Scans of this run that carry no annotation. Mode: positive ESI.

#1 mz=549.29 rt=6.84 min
over 70%: 549.29
30 to 70%: 115.16,243.21,363.22
10 to 30%: 70.17,112.16,121.10,138.12,175.17,188.12,235.14,295.16,344.19,361.21,429.27
up to 10%: 95.14,114.18,158.15,159.15,205.14,215.12,232.14,244.22,260.13,277.16,302.17,345.19,364.22

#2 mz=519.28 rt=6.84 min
over 70%: 519.28
10 to 30%: 112.16,115.16,175.14,314.18
up to 10%: 70.17,95.14,118.14,121.10,128.19,138.12,140.14,157.13,158.12,176.14,215.12,217.14,232.14,235.14,254.16,260.13,271.18,277.16,297.16,331.21,345.21,399.26,519.57

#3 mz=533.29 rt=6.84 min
over 70%: 533.29
10 to 30%: 84.17,118.14,126.17,129.17,138.12,175.14,311.17,345.22,413.28
up to 10%: 99.17,109.15,121.10,144.17,157.13,194.14,229.13,246.16,274.15,285.20,291.17,328.20

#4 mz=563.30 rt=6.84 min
over 70%: 563.30
10 to 30%: 84.17,126.17,129.17,138.12,188.12,189.18,257.23,309.18,377.23
up to 10%: 99.17,109.15,121.10,130.15,144.17,159.15,205.14,229.13,246.16,274.15,292.15,313.19,341.18,375.23,443.29

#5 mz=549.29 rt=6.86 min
over 70%: 549.29
30 to 70%: 115.16,243.21,363.22
10 to 30%: 70.17,112.16,121.10,138.12,175.17,188.12,235.14,295.16,344.19,361.21,429.27
up to 10%: 95.14,114.18,158.15,159.15,205.14,215.12,232.14,244.22,260.13,277.16,302.17,345.19,364.22

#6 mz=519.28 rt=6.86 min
over 70%: 519.28
10 to 30%: 112.16,115.16,175.14,314.18
up to 10%: 70.17,95.14,118.14,121.10,128.19,130.13,138.12,140.14,157.13,158.12,215.12,217.14,232.14,235.14,254.16,260.13,271.18,277.16,297.16,331.21,345.21,399.26,519.57

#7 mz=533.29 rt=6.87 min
over 70%: 533.29
10 to 30%: 84.17,118.14,126.17,129.17,138.12,175.14,311.17,345.22
up to 10%: 99.17,109.15,130.17,157.13,194.14,229.13,231.15,246.16,249.15,274.15,285.20,303.20,328.20,413.28

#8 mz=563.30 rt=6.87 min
over 70%: 563.30
10 to 30%: 84.17,126.17,129.17,138.12,188.12,189.18,257.23,309.18,377.23
up to 10%: 99.17,109.15,130.15,144.17,159.15,205.14,229.13,246.16,274.15,292.15,295.18,313.19,333.21,341.18,358.20,375.23,443.29

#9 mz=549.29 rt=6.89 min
over 70%: 549.29
30 to 70%: 115.16,243.21,363.22
10 to 30%: 112.16,121.10,138.12,175.17,188.12,235.14,295.16,344.19,361.21,429.27
up to 10%: 70.17,95.14,114.18,158.15,159.15,205.14,215.12,232.14,244.22,260.13,302.17,345.19,364.22,430.27

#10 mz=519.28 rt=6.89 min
over 70%: 519.28
10 to 30%: 112.16,115.16,175.14,314.18
up to 10%: 70.17,95.14,118.14,121.10,128.19,138.12,140.14,157.13,158.12,169.16,215.12,217.14,232.14,235.14,254.16,260.13,271.18,277.16,297.16,331.21,345.21,399.26,519.57

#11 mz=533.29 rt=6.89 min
over 70%: 533.29
10 to 30%: 84.17,118.14,126.17,129.17,138.12,175.14,311.17,345.22
up to 10%: 99.17,109.15,121.10,127.15,144.17,157.13,194.14,229.13,246.16,249.15,266.16,268.17,274.15,283.18,285.20,291.17,328.20,413.28

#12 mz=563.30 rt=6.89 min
over 70%: 563.30
10 to 30%: 84.17,126.17,129.17,188.12,189.18,257.23,309.18,377.23
up to 10%: 99.17,109.15,138.12,144.17,159.15,205.14,229.13,246.16,274.15,292.15,313.19,341.18,358.20,375.23,443.29

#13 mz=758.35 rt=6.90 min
over 70%: 549.28
10 to 30%: 363.22,429.27
up to 10%: 115.16,205.14,260.13

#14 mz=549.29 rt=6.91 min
over 70%: 549.29
30 to 70%: 243.21
10 to 30%: 112.16,115.16,121.10,175.17,188.12,235.14,295.16,344.19,361.21,363.22,429.27
up to 10%: 70.17,95.14,138.12,158.15,159.15,205.14,215.12,232.14,244.22,260.13,277.16,296.17,302.17,345.20,364.22

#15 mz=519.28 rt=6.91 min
over 70%: 519.28
10 to 30%: 112.16,115.16,118.14,175.14,314.18
up to 10%: 70.17,95.14,121.10,128.19,138.12,140.14,157.13,158.12,169.16,215.12,217.14,232.14,235.14,254.16,260.13,271.18,277.16,297.16,331.21,345.21,399.26,519.57

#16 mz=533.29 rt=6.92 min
over 70%: 533.29
10 to 30%: 84.17,118.14,126.17,129.17,138.12,175.14,311.17,345.22,413.28
up to 10%: 99.17,109.15,121.10,127.15,139.12,157.13,166.15,194.14,229.13,231.15,246.16,263.18,266.16,274.15,285.20,291.17,328.20,465.23

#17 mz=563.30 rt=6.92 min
over 70%: 563.30
10 to 30%: 84.17,126.17,129.17,188.12,189.18,257.23,309.18,377.23
up to 10%: 86.19,99.17,109.15,130.15,138.12,144.17,159.15,172.16,205.14,229.13,246.16,274.15,292.15,295.18,324.16,341.18,358.20,375.23,443.29

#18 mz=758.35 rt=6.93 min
over 70%: 549.28
30 to 70%: 363.22
10 to 30%: 429.27
up to 10%: 86.19,129.17,205.14,260.13

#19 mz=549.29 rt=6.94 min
over 70%: 549.29
10 to 30%: 112.16,115.16,121.10,175.17,188.12,235.14,243.21,295.16,344.19,363.22,429.27
up to 10%: 70.17,95.14,138.12,159.15,205.14,215.12,232.14,244.22,260.13,277.16,296.17,302.17,345.20,361.21,364.22,430.27

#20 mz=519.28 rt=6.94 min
over 70%: 519.28
10 to 30%: 112.16,115.16,175.14,314.18
up to 10%: 70.17,95.14,118.14,121.10,128.19,138.12,140.14,157.13,158.12,215.12,217.14,232.14,235.14,254.16,260.13,271.18,277.16,297.16,331.21,345.21,399.26,517.30,519.57

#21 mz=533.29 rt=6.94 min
over 70%: 533.29
10 to 30%: 84.17,118.14,126.17,129.17,138.12,175.14,311.17,345.22
up to 10%: 99.17,109.15,121.10,127.15,157.13,194.14,229.13,246.16,263.18,274.15,285.20,303.20,328.20,413.28,465.23

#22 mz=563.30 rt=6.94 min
over 70%: 563.30
10 to 30%: 84.17,126.17,129.17,188.12,189.18,257.23,309.18,377.23
up to 10%: 99.17,109.15,130.15,138.12,144.17,159.15,205.14,229.13,246.16,267.16,274.15,292.15,313.19,324.16,333.21,341.18,358.20,375.23,443.28

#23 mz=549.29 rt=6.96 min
over 70%: 549.29
10 to 30%: 112.16,115.16,121.10,175.17,188.12,243.21,295.16,344.19,363.22
up to 10%: 70.17,95.14,114.18,138.12,158.15,205.14,215.12,232.14,235.14,244.22,260.13,277.16,296.17,302.17,345.19,361.21,364.22,429.27

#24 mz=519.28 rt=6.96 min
over 70%: 519.28
10 to 30%: 112.16,115.16,175.14,314.18
up to 10%: 70.17,95.14,118.14,121.10,128.19,138.12,140.14,157.13,158.12,215.12,217.14,232.14,235.14,254.16,260.13,271.18,277.16,297.16,331.21,345.21,399.26,517.30,519.57

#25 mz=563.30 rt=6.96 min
over 70%: 563.30
10 to 30%: 84.17,126.17,129.17,188.12,189.18,257.23,309.18,377.23
up to 10%: 99.17,109.15,130.17,138.12,144.17,159.15,172.16,205.14,229.13,246.16,249.16,274.15,292.15,313.19,333.21,341.18,358.20,375.23,443.29

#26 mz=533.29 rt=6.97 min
over 70%: 533.29
10 to 30%: 84.17,118.14,126.17,129.17,175.14,311.17,345.22
up to 10%: 69.17,99.17,109.15,138.12,144.17,157.13,194.14,229.13,231.15,246.16,263.18,266.16,274.15,285.20,303.20,328.20,413.28

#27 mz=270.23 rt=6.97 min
over 70%: 270.23
30 to 70%: 198.23
10 to 30%: 224.24
up to 10%: 81.16,95.17,127.10

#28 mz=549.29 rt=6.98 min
over 70%: 549.29
10 to 30%: 115.16,175.17,188.12,243.21,295.16,344.19,363.22
up to 10%: 70.17,95.14,112.16,121.10,138.12,158.15,189.12,205.14,215.12,217.14,232.14,235.14,244.22,260.13,277.16,296.17,302.17,361.21,364.22,429.27

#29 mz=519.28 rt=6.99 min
over 70%: 519.28
10 to 30%: 112.16,115.16,118.14,175.14,314.18
up to 10%: 70.17,95.14,121.10,128.19,138.12,157.13,158.12,169.16,215.12,217.14,232.14,235.14,254.16,260.13,271.18,277.16,297.16,331.21,345.21,399.26,517.30,519.57

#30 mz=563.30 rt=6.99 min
over 70%: 563.30
10 to 30%: 126.17,129.17,188.12,189.18,257.23,309.18,377.23
up to 10%: 84.17,109.15,121.10,138.12,144.17,159.15,172.16,205.14,212.22,229.13,246.16,249.16,267.16,274.15,292.15,313.19,341.18,358.20,375.23,443.29

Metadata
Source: Streptomyces sp.
Method: positive mode LC-MS/MS
Material: culture supernatant and cell pellet extract
Time: 6 days
Strain: SCSIO 001680 (strain 63)
Medium: R5A
Project: Streptomyces sp. SCSIO 001680 associated with nudibranch
Tags: streptomyces metablom
Accession: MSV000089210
